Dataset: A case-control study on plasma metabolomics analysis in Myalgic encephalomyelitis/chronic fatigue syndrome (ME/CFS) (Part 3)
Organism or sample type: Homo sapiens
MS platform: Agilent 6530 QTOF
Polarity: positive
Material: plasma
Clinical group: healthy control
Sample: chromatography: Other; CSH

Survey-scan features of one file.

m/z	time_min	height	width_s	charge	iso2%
151.093	3.91	2.3e3	9	-	-
934.640	3.93	1.1e4	3	1	18
166.102	3.93	3.4e3	8	-	-
138.905	3.93	3.2e3	6	-	-
560.952	3.93	2.4e3	3	-	-
300.146	3.93	6.6e3	2	-	-
323.191	3.93	2.3e3	3	-	-
239.149	3.94	2.9e3	2	-	-
382.374	3.94	2.6e3	3	-	-
267.254	3.95	5.1e3	27	1	-
197.174	3.95	3.9e3	7	-	-
302.147	3.95	3.2e3	9	-	-
465.385	3.96	2.3e3	4	-	-
338.094	3.98	5.4e3	4	-	-
548.928	3.98	3.6e3	5	-	-
438.500	3.98	3.2e3	4	-	-
126.097	3.98	2.6e3	3	-	-
240.227	3.99	8.5e3	36	-	-
534.453	3.99	3.0e3	7	1	-
463.348	3.99	2.6e3	5	-	-
524.880	3.99	2.3e3	17	-	-
433.328	4.00	4.0e3	11	1	-
453.228	4.03	7.4e3	32	-	-
197.176	4.03	5.4e3	9	-	-
230.141	4.03	5.0e3	9	-	-
502.824	4.03	3.3e3	20	-	-
410.407	4.03	3.2e3	4	-	-
467.492	4.03	3.0e3	3	1	-
439.460	4.03	2.5e3	7	-	-
500.461	4.03	2.4e3	7	-	-
508.867	4.03	2.4e3	5	-	-
382.373	4.03	2.3e3	7	-	-
200.074	4.04	3.8e3	7	-	-
352.246	4.04	3.3e3	8	-	-
323.196	4.04	3.0e3	9	-	-
300.145	4.05	7.5e3	14	-	-
534.447	4.05	2.7e3	4	-	-
548.925	4.07	4.3e3	49	-	-
283.259	4.07	2.9e3	7	-	-
230.139	4.08	5.6e3	6	-	-
